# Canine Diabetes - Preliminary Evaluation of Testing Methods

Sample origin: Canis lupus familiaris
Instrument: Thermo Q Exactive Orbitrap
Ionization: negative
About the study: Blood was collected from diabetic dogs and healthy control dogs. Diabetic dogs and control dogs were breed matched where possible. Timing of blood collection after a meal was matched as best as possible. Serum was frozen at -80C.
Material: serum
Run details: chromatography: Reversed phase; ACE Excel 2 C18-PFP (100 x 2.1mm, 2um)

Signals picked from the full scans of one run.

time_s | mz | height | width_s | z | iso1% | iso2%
3 | 130.0411 | 6.3e5 | 1 | - | - | -
3 | 133.0270 | 5.6e5 | 1 | - | - | -
3 | 135.0315 | 5.2e5 | 1 | - | - | -
3 | 120.0205 | 5.1e5 | 1 | - | - | -
3 | 108.0204 | 4.5e5 | 1 | - | - | -
3 | 128.0103 | 4.0e5 | 1 | - | - | -
3 | 134.0110 | 3.9e5 | 1 | - | - | -
3 | 126.0313 | 3.7e5 | 1 | - | - | -
3 | 122.0473 | 3.6e5 | 1 | - | - | -
3 | 143.0362 | 2.9e5 | 1 | - | - | -
3 | 133.0521 | 2.8e5 | 1 | - | - | -
3 | 139.0262 | 2.3e5 | 1 | - | - | -
3 | 119.0250 | 2.1e5 | 1 | - | - | -
3 | 124.0154 | 1.8e5 | 1 | - | - | -
3 | 127.0176 | 1.7e5 | 2 | - | - | -
3 | 164.0579 | 1.6e5 | 1 | - | - | -
3 | 126.9052 | 1.6e5 | 1 | - | - | -
3 | 95.0361 | 7.5e4 | 2 | - | - | -
3 | 121.0157 | 5.3e5 | 1 | - | - | -
3 | 165.9059 | 4.9e5 | 1 | - | - | -
3 | 119.0364 | 4.2e5 | 1 | - | - | -
3 | 90.0094 | 4.1e5 | 1 | - | - | -
3 | 134.0473 | 3.6e5 | 1 | - | - | -
3 | 134.0361 | 2.9e5 | 2 | - | - | -
3 | 94.0044 | 2.8e5 | 1 | - | - | -
3 | 126.9360 | 2.4e5 | 1 | - | - | -
3 | 157.0520 | 2.3e5 | 2 | - | - | -
3 | 200.0438 | 2.3e5 | 1 | - | - | -
3 | 158.0472 | 2.3e5 | 2 | - | - | -
3 | 184.0376 | 2.3e5 | 1 | - | - | -
3 | 124.0517 | 2.3e5 | 2 | - | - | -
3 | 188.0327 | 2.3e5 | 1 | - | - | -
3 | 202.0484 | 2.2e5 | 1 | - | - | -
3 | 148.0266 | 2.0e5 | 1 | - | - | -
3 | 187.0374 | 1.6e5 | 1 | - | - | -
3 | 179.0570 | 1.5e5 | 1 | - | - | -
3 | 78.9183 | 1.4e5 | 1 | - | - | -
3 | 186.0534 | 1.3e5 | 1 | - | - | -
3 | 201.0643 | 1.3e5 | 1 | - | - | -
3 | 80.9164 | 1.2e5 | 1 | - | - | -
3 | 212.0438 | 1.1e5 | 1 | - | - | -
3 | 203.0318 | 1.1e5 | 1 | - | - | -
3 | 228.0388 | 1.1e5 | 1 | - | - | -
3 | 218.0427 | 1.0e5 | 1 | - | - | -
3 | 176.0579 | 1.0e5 | 1 | - | - | -
3 | 201.0531 | 9.9e4 | 1 | - | - | -
3 | 225.0630 | 9.7e4 | 1 | - | - | -
3 | 194.0303 | 9.4e4 | 1 | - | - | -
3 | 214.0482 | 9.0e4 | 1 | - | - | -
3 | 226.0596 | 8.8e4 | 1 | - | - | -
3 | 200.0687 | 8.5e4 | 1 | - | - | -
3 | 229.0591 | 8.3e4 | 1 | - | - | -
3 | 227.0433 | 8.2e4 | 1 | - | - | -
3 | 216.0638 | 7.2e4 | 1 | - | - | -
4 | 109.0407 | 5.6e5 | 1 | - | - | -
4 | 174.8871 | 5.0e5 | 1 | - | - | -
4 | 163.8975 | 4.9e5 | 1 | - | - | -
4 | 134.8947 | 4.8e5 | 1 | - | - | -
4 | 854.5916 | 4.1e5 | 1 | 1 | 54 | -
4 | 84.9507 | 3.9e5 | 1 | - | - | -
4 | 123.9021 | 3.6e5 | 1 | - | - | -
4 | 110.0360 | 3.2e5 | 2 | - | - | -
4 | 306.9191 | 2.7e5 | 1 | - | - | -
4 | 165.0413 | 2.6e5 | 1 | - | - | -
4 | 148.0517 | 2.4e5 | 1 | - | - | -
4 | 149.9945 | 2.4e5 | 1 | - | - | -
4 | 132.0568 | 2.1e5 | 1 | - | - | -
4 | 163.0626 | 1.9e5 | 1 | - | - | -
4 | 171.0675 | 1.4e5 | 1 | - | - | -
4 | 203.9371 | 1.4e5 | 1 | - | - | -
4 | 82.0406 | 1.4e5 | 1 | - | - | -
4 | 159.0675 | 1.3e5 | 1 | - | - | -
4 | 123.0565 | 1.2e5 | 1 | - | - | -
4 | 802.5604 | 1.1e5 | 1 | - | - | -
4 | 104.0253 | 9.9e4 | 2 | - | - | -
4 | 186.0785 | 9.3e4 | 1 | - | - | -
4 | 308.9159 | 8.9e4 | 1 | - | - | -
4 | 162.9825 | 8.8e4 | 2 | - | - | -
4 | 150.0671 | 7.5e4 | 1 | - | - | -
4 | 115.9208 | 5.8e5 | 1 | - | - | -
4 | 114.9339 | 5.3e5 | 1 | - | - | -
4 | 146.9233 | 3.6e5 | 1 | - | - | -
4 | 118.9269 | 2.7e5 | 1 | - | - | -
4 | 384.9354 | 2.6e5 | 1 | - | - | -
4 | 99.9255 | 1.9e5 | 1 | - | - | -
4 | 194.9242 | 1.7e5 | 1 | - | - | -
4 | 129.9759 | 1.5e5 | 1 | - | - | -
4 | 260.9162 | 1.5e5 | 1 | - | - | -
4 | 328.9036 | 1.4e5 | 1 | - | - | -
4 | 252.9033 | 1.4e5 | 1 | - | - | -
4 | 148.9188 | 1.4e5 | 1 | - | - | -
4 | 216.8534 | 1.3e5 | 1 | - | - | -
4 | 452.9231 | 1.1e5 | 1 | - | - | -
4 | 102.9332 | 7.8e4 | 1 | - | - | -
4 | 132.8680 | 5.4e5 | 1 | - | - | -
4 | 326.9033 | 5.4e5 | 1 | - | - | -
4 | 134.8655 | 4.9e5 | 1 | - | - | -
4 | 109.9859 | 3.8e5 | 1 | - | - | -
4 | 394.8907 | 3.7e5 | 1 | - | - | -
4 | 310.9310 | 2.9e5 | 1 | - | - | -
4 | 128.9598 | 2.3e5 | 1 | - | - | -
4 | 102.9488 | 2.1e5 | 2 | - | - | -
4 | 136.8629 | 1.9e5 | 1 | - | - | -
4 | 378.9181 | 1.6e5 | 1 | - | - | -
4 | 143.9238 | 1.5e5 | 1 | - | - | -
4 | 121.0295 | 1.5e5 | 1 | - | - | -
4 | 177.8999 | 1.3e5 | 1 | - | - | -
4 | 308.8638 | 1.3e5 | 1 | - | - | -
4 | 320.8879 | 1.3e5 | 1 | - | - | -
4 | 113.9808 | 1.2e5 | 2 | - | - | -
4 | 140.9862 | 1.2e5 | 2 | - | - | -
4 | 150.9829 | 1.1e5 | 2 | - | - | -
4 | 232.9147 | 9.6e4 | 6 | - | - | -
4 | 137.0243 | 9.3e4 | 1 | - | - | -
4 | 145.9418 | 9.0e4 | 1 | - | - | -
4 | 213.0548 | 8.8e4 | 1 | - | - | -
4 | 133.9103 | 8.2e4 | 1 | - | - | -
4 | 300.9026 | 7.8e4 | 1 | - | - | -
4 | 143.9390 | 6.2e5 | 1 | - | - | -
4 | 125.0357 | 3.7e5 | 1 | - | - | -
4 | 107.0250 | 3.7e5 | 1 | - | - | -
4 | 111.0200 | 3.2e5 | 1 | - | - | -
4 | 178.9777 | 3.0e5 | 1 | - | - | -
4 | 152.9785 | 2.7e5 | 5 | - | - | -
4 | 231.9315 | 2.6e5 | 2 | 1 | 12 | -
4 | 140.0467 | 2.3e5 | 1 | - | - | -
4 | 152.0465 | 2.2e5 | 1 | - | - | -
4 | 164.9570 | 2.2e5 | 1 | - | - | -
4 | 123.0201 | 2.0e5 | 4 | - | - | -
4 | 240.9110 | 1.8e5 | 1 | - | - | -
4 | 95.0248 | 1.8e5 | 1 | - | - | -
4 | 164.0468 | 1.6e5 | 1 | - | - | -
4 | 127.0513 | 1.5e5 | 1 | - | - | -
4 | 137.0357 | 1.5e5 | 1 | - | - | -
4 | 184.9290 | 1.4e5 | 2 | - | - | -
4 | 121.0408 | 1.4e5 | 1 | - | - | -
4 | 175.0622 | 1.3e5 | 1 | - | - | -
4 | 97.0404 | 1.2e5 | 2 | - | - | -
4 | 255.9161 | 1.1e5 | 1 | - | - | -
4 | 154.9743 | 9.5e4 | 1 | - | - | -
4 | 207.9311 | 8.9e4 | 1 | - | - | -
4 | 140.9394 | 8.8e4 | 1 | - | - | -
4 | 91.0298 | 8.3e4 | 2 | - | - | -
4 | 82.0294 | 8.2e4 | 1 | - | - | -
4 | 130.0146 | 3.9e5 | 4 | - | - | -
4 | 114.0196 | 1.6e5 | 30 | - | - | -
4 | 155.9915 | 1.1e5 | 1 | - | - | -
4 | 102.0195 | 9.0e4 | 11 | - | - | -
5 | 103.0034 | 2.5e5 | 9 | - | - | -
5 | 199.9812 | 9.1e4 | 2 | - | - | -
5 | 344.8798 | 8.6e4 | 30 | - | - | -
5 | 229.9158 | 7.8e4 | 3 | - | - | -
5 | 185.9131 | 1.5e5 | 2 | 1 | 18 | -
6 | 207.0509 | 6.2e5 | 7 | - | - | -
6 | 178.8840 | 1.7e5 | 26 | - | - | -
7 | 162.8391 | 6.3e5 | 12 | - | - | -
7 | 164.8360 | 2.1e5 | 12 | - | - | -
7 | 101.0242 | 1.1e5 | 13 | - | - | -
7 | 197.8079 | 1.9e5 | 7 | - | - | -
7 | 195.8109 | 1.7e5 | 7 | - | - | -
7 | 199.8050 | 1.0e5 | 7 | - | - | -
7 | 255.8220 | 9.2e4 | 30 | - | - | -
9 | 92.0250 | 4.8e5 | 8 | - | - | -
9 | 75.0082 | 1.2e5 | 21 | - | - | -
10 | 138.0309 | 1.4e5 | 12 | - | - | -
11 | 72.9925 | 5.2e5 | 33 | - | - | -
11 | 103.0146 | 1.8e5 | 33 | - | - | -
12 | 88.8991 | 9.5e4 | 3 | - | - | -
12 | 100.9880 | 8.4e4 | 8 | - | - | -
12 | 89.0750 | 1.1e5 | 4 | - | - | -
13 | 100.9879 | 8.0e4 | 2 | - | - | -
13 | 92.0250 | 3.4e5 | 3 | - | - | -
14 | 89.0096 | 1.5e5 | 12 | - | - | -
15 | 198.9363 | 1.9e5 | 33 | - | - | -
15 | 92.0067 | 1.4e5 | 13 | - | - | -
16 | 127.0149 | 8.6e4 | 33 | - | - | -
16 | 100.9879 | 8.4e4 | 1 | - | - | -
17 | 112.9990 | 2.8e5 | 32 | - | - | -
18 | 89.0112 | 1.1e5 | 2 | - | - | -
19 | 196.9205 | 1.0e5 | 30 | - | - | -
22 | 89.0101 | 1.7e5 | 6 | - | - | -
22 | 133.0142 | 1.5e5 | 29 | - | - | -
23 | 90.9920 | 3.7e5 | 32 | - | - | -
23 | 87.0084 | 3.3e5 | 33 | 1 | 5 | -
23 | 100.9879 | 9.4e4 | 7 | - | - | -
24 | 92.0066 | 1.5e5 | 9 | - | - | -
24 | 100.9879 | 9.9e4 | 3 | - | - | -
26 | 88.8992 | 1.1e5 | 3 | - | - | -
26 | 117.9863 | 1.4e5 | 32 | - | - | -
27 | 96.9693 | 4.2e5 | 33 | - | - | -
28 | 186.9648 | 1.7e5 | 31 | - | - | -
28 | 100.9879 | 1.0e5 | 2 | - | - | -
28 | 89.0099 | 1.8e5 | 6 | - | - | -
31 | 178.9834 | 2.0e5 | 30 | - | - | -
31 | 89.0238 | 1.5e5 | 33 | - | - | -
31 | 75.0082 | 1.1e5 | 13 | - | - | -
32 | 88.9654 | 1.7e5 | 28 | - | - | -
32 | 100.9879 | 9.1e4 | 4 | - | - | -
33 | 134.9939 | 1.7e5 | 30 | - | - | -
33 | 148.9546 | 1.0e5 | 33 | - | - | -
